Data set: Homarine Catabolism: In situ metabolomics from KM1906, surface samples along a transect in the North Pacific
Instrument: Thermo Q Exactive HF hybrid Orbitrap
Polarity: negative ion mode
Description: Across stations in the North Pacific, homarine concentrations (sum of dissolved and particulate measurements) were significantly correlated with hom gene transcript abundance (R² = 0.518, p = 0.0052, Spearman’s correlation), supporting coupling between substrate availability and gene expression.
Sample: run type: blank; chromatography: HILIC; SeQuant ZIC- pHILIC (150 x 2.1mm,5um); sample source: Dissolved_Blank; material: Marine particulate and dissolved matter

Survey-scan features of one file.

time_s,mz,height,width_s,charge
202,93.045,6.6e4,22,-
203,135.035,1.1e5,15,-
203,188.939,8.1e4,13,-
204,227.124,1.0e5,7,-
206,145.040,2.3e5,27,-
206,109.941,1.1e5,45,-
207,122.966,7.8e4,8,-
207,183.102,5.6e4,16,-
208,123.901,7.6e4,39,-
208,169.098,5.9e4,10,-
209,124.054,4.5e4,8,-
210,61.037,6.1e4,14,-
210,144.975,5.9e4,16,-
211,63.961,5.8e4,40,-
213,227.126,9.7e4,14,-
213,283.629,7.8e4,28,-
214,136.990,1.6e5,18,-
214,99.044,6.9e4,11,-
215,292.892,1.5e5,70,-
215,96.008,4.3e4,9,-
216,61.115,2.2e5,7,-
217,227.997,1.5e5,11,-
217,225.981,6.9e4,6,-
218,127.039,1.3e5,33,-
218,173.986,1.0e5,7,-
218,155.946,9.5e4,85,-
218,171.056,8.6e4,28,-
219,174.961,6.3e4,5,-
220,215.002,2.5e5,15,-
220,164.035,9.5e4,52,-
220,117.018,6.3e4,7,-
220,370.869,5.3e4,8,-
221,82.040,3.1e5,5,-
221,194.905,2.2e5,150,-
221,68.013,1.8e5,6,-
221,82.029,1.5e5,9,-
221,78.966,1.1e5,45,-
221,167.057,9.1e4,50,-
221,227.202,7.7e4,13,-
221,171.102,6.1e4,9,-
222,201.023,8.5e4,7,-
222,168.049,7.0e4,9,-
222,139.014,6.6e4,6,-
223,80.011,1.3e5,94,-
223,91.980,7.6e4,7,-
223,188.939,6.9e4,15,-
223,120.044,6.7e4,11,-
224,137.035,1.3e5,36,-
224,339.904,7.0e4,8,-
224,124.055,5.0e4,10,-
227,61.115,2.4e5,11,-
227,92.024,1.4e5,17,-
227,117.055,4.3e4,6,-
228,95.024,8.6e4,17,-
228,120.056,2.6e5,6,-
228,145.051,1.9e5,6,-
228,123.055,1.6e5,8,-
228,105.045,1.5e5,18,-
228,171.067,1.4e5,6,-
228,215.082,8.4e4,6,-
228,166.050,7.8e4,8,-
228,112.998,6.6e4,8,-
229,212.018,1.6e5,97,-
229,227.121,1.4e5,32,-
229,183.102,5.8e4,9,-
230,103.039,1.2e5,28,-
231,212.132,1.7e5,45,-
231,116.933,8.3e4,46,-
231,414.876,6.1e4,6,-
232,168.049,8.3e4,9,-
232,283.630,8.1e4,29,-
233,212.240,1.1e5,5,-
233,215.083,8.1e4,22,-
235,77.968,1.1e5,62,-
236,249.970,7.2e4,9,-
236,124.056,5.3e4,6,-
237,166.050,7.5e4,8,-
237,167.057,7.4e4,8,-
237,370.869,6.3e4,10,-
237,146.024,6.3e4,32,-
239,120.056,7.9e4,6,-
239,113.060,4.8e4,7,-
240,61.002,2.2e5,5,-
240,233.924,8.1e4,38,-
240,108.044,7.9e4,26,-
240,124.033,5.4e4,7,-
240,87.008,8.9e4,85,-
240,171.066,6.1e4,10,-
240,107.024,6.0e4,6,-
241,117.018,5.9e4,7,-
241,123.027,5.8e4,10,-
242,239.140,1.2e5,68,-
242,63.961,6.7e4,29,-
244,102.055,1.5e5,178,-
244,169.086,5.0e4,6,-
246,157.011,8.9e4,45,-
247,61.037,7.7e4,11,-
247,111.055,7.6e4,13,-
247,95.024,4.9e4,6,-
248,96.984,1.7e5,54,-
248,148.051,1.1e5,16,-
248,65.013,7.3e4,13,-
248,183.102,6.2e4,12,-
248,117.928,5.6e4,22,-
248,123.966,4.5e4,15,-
249,174.954,1.9e5,149,-
249,221.154,1.2e5,30,-
249,113.023,7.9e4,21,-
251,107.043,1.2e5,24,-
251,150.066,9.4e4,6,-
251,133.051,8.5e4,13,-
251,292.192,5.8e4,13,-
251,99.019,5.4e4,6,-
252,61.036,8.4e4,17,-
252,188.939,6.8e4,17,-
252,157.086,5.4e4,10,-
253,312.899,5.2e4,9,-
253,61.017,2.4e5,20,-
253,65.997,9.9e4,12,-
253,110.035,7.3e4,10,-
254,131.035,6.6e4,8,-
254,88.003,5.7e4,8,-
254,61.027,5.3e4,11,-
255,164.035,6.3e4,8,-
255,169.086,5.0e4,12,-
255,123.989,4.0e4,12,-
257,91.029,2.6e5,11,-
257,120.056,1.6e5,14,-
257,163.062,9.1e4,10,-
257,238.128,6.7e4,6,-
257,169.123,4.6e4,6,-
259,189.038,6.9e4,7,-
260,88.039,6.0e4,19,-
261,101.023,5.5e4,19,-
262,61.036,6.5e4,6,-
262,311.902,5.9e4,6,-
263,156.943,6.1e4,16,-
264,146.097,8.7e4,54,-
264,157.086,5.8e4,5,-
264,93.017,5.6e4,4,-
264,113.060,5.0e4,12,-
265,110.035,1.3e5,14,-
265,133.051,1.0e5,14,-
265,168.049,8.6e4,43,-
266,194.076,1.4e5,40,-
266,258.921,9.3e4,20,-
266,283.629,8.6e4,36,-
266,233.924,6.4e4,19,-
267,261.096,1.2e5,41,-
267,95.975,9.5e4,62,-
267,215.082,8.7e4,21,-
268,82.029,1.9e5,14,-
268,135.035,9.0e4,72,-
268,88.039,7.8e4,11,-
268,339.904,7.8e4,7,-
269,81.045,1.2e5,10,-
269,71.013,1.0e5,18,-
269,228.932,5.8e4,6,-
271,134.972,9.0e4,28,-
271,176.929,6.4e4,6,-
271,138.066,6.1e4,6,-
272,161.035,2.2e5,22,-
272,65.013,1.8e5,11,-
272,63.961,7.6e4,5,-
272,93.017,6.1e4,6,-
273,212.131,1.6e5,23,-
273,227.116,1.2e5,51,-
273,170.996,6.9e4,14,-
273,169.086,6.9e4,6,-
274,118.040,1.5e5,5,-
274,157.051,1.3e5,6,-
274,159.067,8.5e4,7,-
274,208.934,7.8e4,9,-
275,109.941,7.8e4,33,-
275,95.975,7.6e4,9,-
275,123.901,7.0e4,19,-
275,169.098,6.6e4,24,-
275,61.027,5.8e4,12,-
276,61.115,2.0e5,7,-
276,339.904,6.4e4,11,-
276,183.102,5.8e4,12,-
276,131.070,5.6e4,21,-
276,99.044,5.1e4,6,-
277,100.039,6.7e4,11,-
277,215.083,6.5e4,7,-
278,167.057,9.2e4,40,-
279,122.966,7.1e4,48,-
279,146.024,5.8e4,11,-
279,145.051,2.4e5,16,-
279,150.066,1.4e5,19,-
279,134.035,1.3e5,22,-
279,122.035,9.2e4,14,-
279,72.992,7.6e4,16,-
279,188.938,7.2e4,7,-
280,82.040,2.7e5,4,-
280,92.024,2.3e5,6,-
280,65.013,2.3e5,5,-
280,68.013,1.9e5,15,-
280,86.024,1.8e5,15,-
280,65.997,1.6e5,7,-
